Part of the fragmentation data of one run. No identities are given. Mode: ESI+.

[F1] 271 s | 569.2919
569.2930 [100]
471.2253 [7]
567.2783 [4]
187.1456 [3]
457.1974 [3]
408.2330 [3]
119.0877 [2]
107.0831 [2]
277.9777 [2]
199.1522 [2]
184.0734 [2]
139.0691 [2]
259.0765 [2]
165.1266 [2]
325.2061 [2]
269.1517 [2]
392.6526 [2]
323.1670 [2]
283.1166 [2]
113.0247 [2]
536.2670 [2]
269.1942 [2]

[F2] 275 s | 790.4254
628.3699 [100]
629.3782 [25]
790.4210 [22]
330.1914 [15]
136.0607 [10]
422.2365 [8]
281.1732 [5]
610.3566 [4]

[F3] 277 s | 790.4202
628.3707 [100]
629.3694 [32]
790.4234 [29]
136.0610 [21]
330.1901 [17]
630.3743 [8]
281.1757 [6]
269.1731 [6]
422.2459 [6]
610.3512 [4]

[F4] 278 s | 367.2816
367.2791 [100]
137.0633 [17]
131.0839 [17]
285.1024 [14]
287.1186 [11]
365.2658 [10]
114.1305 [10]
107.0360 [9]
203.0272 [8]
365.2220 [8]
199.1217 [8]
240.0579 [7]
119.0857 [7]
186.1250 [7]
273.0995 [7]
231.9564 [6]
108.0906 [6]
122.1034 [6]
95.0883 [6]
187.1415 [6]
177.0000 [6]
255.1019 [6]

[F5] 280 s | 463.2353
287.1163 [100]
269.1048 [41]
288.1218 [15]
251.0913 [14]
231.0936 [11]
249.1018 [8]
143.0844 [7]
252.1037 [6]
270.1075 [5]
367.2243 [5]
213.0726 [5]
241.1370 [4]
195.0715 [4]
305.1270 [4]
201.1557 [4]

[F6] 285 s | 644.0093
512.1389 [100]
513.1398 [43]
136.0601 [27]
570.1520 [17]
175.1126 [17]
644.0078 [16]
121.1058 [15]
641.3807 [15]
303.1977 [14]
339.1769 [14]
461.2815 [13]
601.2190 [13]
242.1254 [12]
212.9692 [12]
352.9369 [12]
541.1359 [11]
555.2599 [11]
544.1545 [11]
243.1669 [11]
455.1490 [11]
407.1033 [11]
231.1446 [11]

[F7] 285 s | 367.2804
367.2815 [100]
153.0213 [59]
365.2296 [33]
127.0399 [27]
365.1593 [17]
171.0271 [17]
169.0700 [14]
147.1243 [14]
293.0501 [13]
145.0695 [13]
173.1334 [13]
106.0629 [11]
142.0784 [10]
113.0956 [10]
215.1373 [10]
203.1876 [10]
243.0907 [10]
133.0983 [10]
179.1422 [10]
172.0891 [9]
172.9508 [9]
171.1192 [9]

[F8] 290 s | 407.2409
407.2384 [100]
109.0667 [14]
132.0728 [12]
131.0863 [11]
319.1792 [11]
175.1447 [10]
120.0520 [10]
393.1864 [10]
370.2556 [9]
205.0585 [9]
271.0455 [9]
201.1617 [9]
106.0741 [9]
125.0958 [9]
209.1212 [8]
273.1046 [8]
153.0143 [8]
169.0724 [8]
321.1846 [8]
216.0909 [8]
281.0965 [8]
206.1216 [7]

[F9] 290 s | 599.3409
599.3406 [100]
283.1501 [31]
339.1776 [24]
284.1558 [4]
340.1826 [4]
317.1879 [2]
225.1511 [2]
233.1197 [2]
253.1244 [2]
108.0867 [2]
181.0458 [2]
147.1237 [2]
145.1006 [2]
214.1273 [2]
267.1612 [1]
199.1080 [1]
167.0387 [1]
204.1535 [1]
477.2023 [1]

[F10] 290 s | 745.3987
745.3985 [100]
501.2257 [6]
485.2443 [5]
486.2347 [4]
153.0172 [3]
461.2878 [3]
283.1526 [3]
502.2264 [3]
267.1584 [3]
462.2930 [2]
743.2950 [2]
336.1398 [2]
261.1798 [2]
418.2707 [2]
193.1174 [2]
217.0833 [2]
742.3828 [2]
175.1092 [2]
153.0518 [2]
424.2965 [2]
131.0856 [2]
558.1569 [2]

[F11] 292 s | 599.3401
599.3417 [100]
283.1517 [22]
339.1788 [17]
284.1549 [5]
267.1607 [2]
340.1842 [2]
233.1087 [2]
265.1428 [1]
149.0933 [1]
443.0358 [1]
341.1890 [1]
300.1818 [1]
581.3386 [1]
567.3137 [1]
441.1149 [1]
205.1141 [1]
281.1754 [1]
135.0392 [1]
597.3426 [1]
107.0859 [1]
287.1648 [1]
413.2338 [1]

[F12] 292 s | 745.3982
745.3987 [100]
501.2446 [10]
485.2372 [9]
283.1459 [7]
211.1405 [7]
181.0865 [6]
255.0922 [6]
153.0168 [6]
105.0721 [6]
743.3977 [5]
163.0393 [5]
437.2149 [5]
224.0817 [5]
163.1138 [5]
193.0575 [5]
319.1560 [5]
573.4759 [4]
461.2780 [4]
542.1640 [4]
271.1116 [4]
287.0470 [4]
266.0643 [4]

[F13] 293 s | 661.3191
661.3190 [100]
461.2868 [6]
620.2365 [6]
463.2915 [5]
659.3873 [4]
267.1646 [4]
499.2591 [4]
268.1664 [4]
462.2887 [3]
658.5116 [3]
125.0617 [3]
633.3114 [3]
658.3875 [3]
163.1402 [3]
219.1077 [3]
419.2024 [3]
619.2710 [3]
142.0573 [3]
163.1104 [3]
375.1541 [3]
177.0570 [3]
275.1391 [3]

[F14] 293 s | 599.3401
599.3395 [100]
283.1537 [12]
339.1772 [10]
147.1185 [7]
175.1464 [6]
189.1273 [5]
215.1764 [5]
173.1268 [5]
289.1900 [4]
109.0642 [4]
587.8025 [4]
398.2437 [4]
107.0815 [4]
205.1555 [3]
305.1986 [3]
187.1498 [3]
404.3073 [3]
96.0888 [3]
558.2735 [3]
597.3517 [3]
352.1414 [3]
197.0905 [3]

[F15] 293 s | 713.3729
713.3701 [100]
453.2085 [14]
501.2311 [8]
711.3621 [3]
268.1600 [2]
454.2078 [2]
283.1451 [2]
462.2934 [2]
463.2866 [2]
551.3065 [2]
267.1584 [2]
153.0170 [1]
135.0818 [1]
284.1543 [1]
159.1140 [1]
175.1061 [1]
409.1747 [1]
410.1736 [1]
502.2290 [1]
501.1678 [1]
367.2401 [1]
431.2234 [1]

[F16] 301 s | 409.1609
409.1651 [100]
407.2303 [11]
289.1031 [9]
201.0080 [9]
199.0611 [8]
180.0983 [7]
259.1340 [7]
219.0166 [7]
234.0428 [7]
131.1040 [7]
204.1823 [7]
98.9771 [7]
245.1032 [6]
235.1405 [6]
162.1345 [6]
107.0871 [6]
134.1046 [6]
246.1559 [6]
203.1857 [6]
359.2450 [6]
138.0608 [6]
167.1086 [6]

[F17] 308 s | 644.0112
333.2032 [100]
334.2028 [15]
315.1961 [6]
349.1706 [5]
335.2245 [4]

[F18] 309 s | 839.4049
839.4078 [100]
615.2606 [8]
476.3093 [7]
409.1573 [6]
451.2777 [6]
627.2808 [5]
475.3086 [3]
452.2862 [3]
281.1793 [3]
195.1384 [2]
269.1724 [2]
428.1886 [2]
837.4404 [2]
163.1117 [2]
229.1592 [2]
617.2634 [2]
454.2149 [2]
478.3125 [2]
454.3317 [2]
251.2530 [2]
433.2357 [2]
333.1989 [1]

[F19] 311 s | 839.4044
839.4081 [100]
423.2367 [99]
437.1871 [22]
424.2344 [21]
333.1922 [20]
333.2241 [15]
367.1671 [15]
313.2788 [15]
275.2034 [15]
153.0159 [14]
273.1776 [14]
513.3480 [14]
526.3405 [12]
527.3393 [12]
269.1668 [12]
154.0281 [11]
559.2665 [11]
123.0487 [11]
149.0933 [10]
525.7391 [10]
334.2041 [10]
347.1887 [10]

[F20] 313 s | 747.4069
437.1932 [100]
153.0168 [16]
438.1953 [15]
423.2337 [13]
299.1174 [9]
747.4125 [8]
189.1281 [7]
292.1420 [6]
409.1625 [6]
423.3146 [6]
443.1801 [5]
622.0256 [5]
745.4043 [5]
111.0837 [5]
435.2188 [4]
187.1084 [4]
530.3734 [4]
709.0189 [4]
126.0996 [4]
476.3286 [4]
577.5166 [4]
655.2752 [4]

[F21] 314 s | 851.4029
851.4031 [100]
627.2599 [11]
488.3022 [5]
281.1737 [4]
487.3032 [3]
489.3100 [3]
207.1351 [2]
434.1857 [2]
628.2638 [2]
689.3464 [2]
282.1793 [2]
147.1210 [2]
161.1010 [2]
575.5075 [1]
629.2691 [1]
434.6824 [1]
353.6629 [1]
573.4747 [1]
269.1583 [1]
332.1263 [1]
233.1537 [1]
755.2993 [1]

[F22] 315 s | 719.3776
409.1601 [100]
333.2039 [33]
410.1653 [22]
334.2055 [7]

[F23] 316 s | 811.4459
811.4451 [100]
501.2289 [10]
809.3916 [8]
551.2829 [6]
267.1613 [2]
333.2011 [2]
462.3116 [1]
502.2422 [1]
281.1722 [1]
193.1235 [1]
283.1454 [1]
648.3477 [1]
649.3842 [1]
147.1135 [1]
499.3337 [1]
225.1382 [1]
487.3069 [1]
567.2796 [1]
313.2684 [1]
552.2789 [1]
302.1496 [1]
498.2590 [1]

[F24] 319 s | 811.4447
811.4460 [100]
809.4094 [14]
501.2318 [9]
551.2759 [4]
267.1552 [2]
333.2059 [2]
316.2846 [2]
462.2905 [2]
334.2088 [2]
713.3713 [2]
255.1598 [1]
461.2901 [1]
499.3245 [1]
153.0581 [1]
422.2167 [1]
195.0148 [1]
407.1208 [1]
171.1193 [1]
423.1877 [1]
350.2401 [1]
410.1948 [1]
387.1958 [1]

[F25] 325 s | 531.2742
119.0868 [100]
118.0872 [15]
193.1169 [12]
135.0823 [11]
232.1685 [11]
107.0861 [10]
133.0627 [7]
173.0918 [7]
487.2732 [6]
120.0899 [6]
321.1302 [5]
103.0508 [5]
118.0415 [5]
292.1924 [5]
262.1979 [5]
427.3220 [5]
107.1114 [5]
512.3514 [5]
111.0419 [5]
173.1305 [5]
207.1346 [5]
484.3914 [5]

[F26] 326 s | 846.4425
415.2097 [100]
437.1986 [99]
119.0856 [62]
416.2194 [46]
281.1366 [23]
153.0134 [15]
387.2078 [12]
117.0746 [12]
349.2365 [12]
135.0790 [12]
519.3329 [11]
535.2812 [11]
589.3459 [11]
611.7158 [10]
283.1529 [10]
461.3069 [10]
195.1338 [10]
245.1511 [10]
431.2156 [10]
173.1195 [9]
623.2599 [9]
335.2155 [9]

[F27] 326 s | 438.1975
438.1994 [100]
403.3019 [56]
183.1189 [50]
147.1166 [49]
375.2983 [47]
175.1082 [40]
133.1005 [36]
168.0931 [36]
161.0980 [35]
109.1036 [26]
159.1213 [26]
199.1493 [26]
404.2996 [24]
143.0808 [24]
107.0810 [24]
105.0756 [24]
155.0827 [23]
95.0845 [23]
197.1350 [23]
309.2233 [22]
264.1898 [21]
129.0663 [21]

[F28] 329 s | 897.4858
475.3040 [100]
281.1738 [56]
619.3483 [24]
275.2015 [22]
476.3073 [21]
207.1378 [20]
555.3702 [20]
620.3522 [14]
282.1779 [13]
413.2133 [11]
437.1968 [10]
745.2861 [9]
208.1392 [9]
621.3629 [8]
573.3816 [8]
717.4315 [8]
173.0421 [8]
349.2374 [8]
746.2837 [7]
107.0854 [6]
257.1867 [6]
556.3909 [5]

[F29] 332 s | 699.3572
699.3552 [100]
625.3185 [55]
626.3209 [20]
413.1790 [18]
697.3342 [18]
537.3079 [12]
389.2316 [12]
567.3123 [11]
628.2960 [7]
568.3248 [7]
301.0889 [6]
627.3204 [6]
541.2595 [6]
425.2070 [5]
697.3999 [5]
485.1909 [5]
453.2077 [5]
653.3552 [5]
267.1576 [4]
243.0875 [4]
358.6707 [4]
497.2362 [3]

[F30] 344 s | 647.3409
647.3395 [100]
181.1224 [5]
429.2611 [5]
277.1743 [3]
335.2184 [3]
645.3586 [3]
224.0840 [3]
349.2103 [3]
357.1839 [2]
334.2022 [2]
193.1204 [2]
485.2903 [2]
299.2003 [2]
233.1593 [2]
175.1124 [2]
287.0546 [2]
317.2079 [2]
267.1554 [2]
323.2027 [2]
175.1478 [2]
339.1728 [2]
340.0774 [2]

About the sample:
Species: Acer (maple)
Acquired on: maXis
Method: maXis Q-TOF, C18, positive ESI
Extract: DCM:MeOH 2:1
Material: maple leaves
Data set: 3DAtta texana fungus garden
